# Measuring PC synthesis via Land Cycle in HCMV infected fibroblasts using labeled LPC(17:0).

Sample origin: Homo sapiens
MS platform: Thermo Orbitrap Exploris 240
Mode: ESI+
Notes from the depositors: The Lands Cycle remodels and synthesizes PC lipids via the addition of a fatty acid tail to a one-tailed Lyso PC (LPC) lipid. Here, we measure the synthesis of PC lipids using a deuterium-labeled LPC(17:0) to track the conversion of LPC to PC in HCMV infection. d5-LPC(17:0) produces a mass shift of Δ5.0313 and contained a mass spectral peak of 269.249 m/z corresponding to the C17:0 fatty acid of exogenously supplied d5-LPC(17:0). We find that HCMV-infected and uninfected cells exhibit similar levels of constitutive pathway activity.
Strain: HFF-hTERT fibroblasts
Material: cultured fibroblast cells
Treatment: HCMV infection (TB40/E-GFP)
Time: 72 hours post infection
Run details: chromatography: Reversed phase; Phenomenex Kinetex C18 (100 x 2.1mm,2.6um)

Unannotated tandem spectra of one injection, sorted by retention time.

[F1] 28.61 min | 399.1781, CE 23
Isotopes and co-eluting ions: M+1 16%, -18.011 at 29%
mass/charge   intensity
-----------------------
    51.9905          23
    61.9466          22
    64.0653          25
   257.0738          24
   399.1778         999

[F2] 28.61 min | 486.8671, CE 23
mass/charge   intensity
-----------------------
    59.9946         927
   198.8277         905
   207.0621         823
   209.0141         999
   461.3121         936

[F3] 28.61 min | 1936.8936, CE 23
mass/charge   intensity
-----------------------
   166.4529         571
   200.7005         708
   202.0889         999
   203.5741         532
   215.7456         488
   256.5807         532
   268.9756         549
   292.1515         616
   368.7296         536
   688.5906         570
   787.8745         556
   998.5535         549
  1144.8976         539
  1451.6500         544
  1701.4004         570
  1772.5095         739

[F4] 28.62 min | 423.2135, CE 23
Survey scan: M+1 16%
mass/charge   intensity
-----------------------
    50.0471         147
   130.8935         127
   202.0656         230
   224.2517         128
   230.8338         139
   282.9751         143
   299.8382         167
   423.2129         999

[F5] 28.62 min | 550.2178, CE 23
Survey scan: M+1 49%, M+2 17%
mass/charge   intensity
-----------------------
   254.9411         803
   336.0295         999
   371.7545         767
   388.2292         862
   401.9340         887
   522.8963         976
   531.2250         895

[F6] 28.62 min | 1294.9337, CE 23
mass/charge   intensity
-----------------------
   159.1039         823
   198.8182         879
   340.7931         742
   411.3445         840
   439.8917         812
   619.0632         938
   810.0731         888
   842.3561         818
   849.3311         998
   905.7406         999

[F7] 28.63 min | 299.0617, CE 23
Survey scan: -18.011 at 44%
mass/charge   intensity
-----------------------
   256.9220         473
   299.0626         999

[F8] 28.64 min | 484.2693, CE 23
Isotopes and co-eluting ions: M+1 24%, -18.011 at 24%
mass/charge   intensity
-----------------------
   170.1512         999
   193.0414         803
   199.0882         890
   312.9861         827

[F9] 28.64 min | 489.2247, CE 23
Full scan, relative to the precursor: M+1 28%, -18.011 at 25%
mass/charge   intensity
-----------------------
    53.9565         109
   237.7511         105
   379.9300         106
   397.7845         104
   400.9851         118
   489.2244         999

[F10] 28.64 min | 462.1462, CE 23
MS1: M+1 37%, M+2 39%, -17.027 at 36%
mass/charge   intensity
-----------------------
    50.2746         861
    59.9813         751
    64.7250         774
    68.8114         787
    78.7917         679
   181.1447         725
   181.8655         752
   262.5833         786
   369.5412         999

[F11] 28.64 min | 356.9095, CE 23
mass/charge   intensity
-----------------------
    91.0573         769
   153.0159         863
   213.0316         999

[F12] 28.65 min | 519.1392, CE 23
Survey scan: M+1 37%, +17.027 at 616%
mass/charge   intensity
-----------------------
   202.0658         726
   225.1947         394
   299.0620         999
   415.0406         473

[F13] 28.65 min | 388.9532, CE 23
mass/charge   intensity
-----------------------
    59.9009         791
    59.9075         843
    68.8798         889
   218.1104         999
   266.8904         915
   358.7313         875
   367.0410         846
   368.3265         817
   383.2498         910

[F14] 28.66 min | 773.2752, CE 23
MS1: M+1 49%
mass/charge   intensity
-----------------------
    88.9781         999
   295.0586         802
   539.4303         850
   571.5107         915
   595.5257         782
   648.3784         804
   749.8770         992

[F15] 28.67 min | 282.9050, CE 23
mass/charge   intensity
-----------------------
   157.9106         563
   159.8679         520
   202.0656         999
   278.3382         544

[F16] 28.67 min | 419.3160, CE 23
mass/charge   intensity
-----------------------
    56.9010         198
   100.0842         181
   104.0330         169
   105.1381         170
   121.9025         187
   179.8480         208
   194.2447         181
   203.0856         999
   218.8431         203
   313.3776         190

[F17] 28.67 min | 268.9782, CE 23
mass/charge   intensity
-----------------------
    53.9651         734
    78.8858         896
    79.9330         916
   173.1004         999
   173.1092         862

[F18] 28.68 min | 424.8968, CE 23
mass/charge   intensity
-----------------------
    79.9068         964
    82.0918         999
   200.9933         927
   249.1491         949
   249.2460         941
   314.3302         933
   330.0361         957

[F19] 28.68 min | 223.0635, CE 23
mass/charge   intensity
-----------------------
    93.9448         130
   116.1429         141
   140.0495         135
   166.0986         144
   174.7982         141
   199.0746         128
   223.0642         999

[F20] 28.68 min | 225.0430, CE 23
mass/charge   intensity
-----------------------
   218.0646         590
   225.0428         999

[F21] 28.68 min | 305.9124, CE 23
mass/charge   intensity
-----------------------
    55.3245         893
    55.8652         852
    59.5273         809
    64.7106         901
    66.7465         795
    67.5872         787
    88.6345         774
   125.5201         830
   139.2723         854
   175.4397         999
   177.0321         921
   218.8546         867
   222.4687         870

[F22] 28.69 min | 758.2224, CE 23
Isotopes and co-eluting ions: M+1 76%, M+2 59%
mass/charge   intensity
-----------------------
    80.9479          94
    88.9782          51
    98.9170          42
   149.0458          54
   160.8958          44
   167.0555         154
   221.0846         136
   225.0436         123
   239.0954         211
   281.0511         285
   299.0616         999
   313.1154          45
   355.0697         444
   359.0289         378
   415.0369         421
   429.0887         666
   475.0028          61
   503.1065         496
   758.2220          86

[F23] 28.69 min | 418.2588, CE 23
mass/charge   intensity
-----------------------
    60.7086         819
    62.6852         921
    63.3429         899
    64.6849         999
    68.6907         866
    72.2751         874
    80.9329         841
   211.6773         928
   320.4358         869

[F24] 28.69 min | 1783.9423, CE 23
mass/charge   intensity
-----------------------
   167.9849         833
   175.5664         999
   268.2111         959
   351.4587         843
   353.0403         918
   443.8438         775
   999.9227         938
  1052.1682         865

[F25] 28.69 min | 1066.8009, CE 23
mass/charge   intensity
-----------------------
   113.0894         540
   114.3952         590
   143.3753         621
   202.0656         999
   417.9645         556

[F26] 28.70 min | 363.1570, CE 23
mass/charge   intensity
-----------------------
    51.9573         259
    70.0778         229
    82.0870         269
   197.0463         261
   202.0656         455
   233.0552         457
   288.0968         281
   325.9084         290
   356.7620         265
   361.3345         270
   363.1570         999

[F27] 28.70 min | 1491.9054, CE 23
mass/charge   intensity
-----------------------
   153.0620         846
   171.9240         786
   232.7540         999
   275.2070         937
   433.2530         830
   530.3014         899
   867.6558         919
   900.9765         893

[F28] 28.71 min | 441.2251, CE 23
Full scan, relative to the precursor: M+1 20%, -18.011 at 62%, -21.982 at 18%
mass/charge   intensity
-----------------------
   137.8788          46
   150.1442          50
   169.8054          60
   259.2188          53
   283.8616          52
   316.0633          48
   348.0191          54
   396.2943          44
   401.8503          41
   441.2242         999

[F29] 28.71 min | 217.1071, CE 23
mass/charge   intensity
-----------------------
    56.0346         150
    84.9854         146
   151.9540         154
   155.0704         466
   217.1081         999

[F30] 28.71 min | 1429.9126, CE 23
mass/charge   intensity
-----------------------
   183.2043         859
   594.2983         897
   993.9453         926
  1394.1854         999
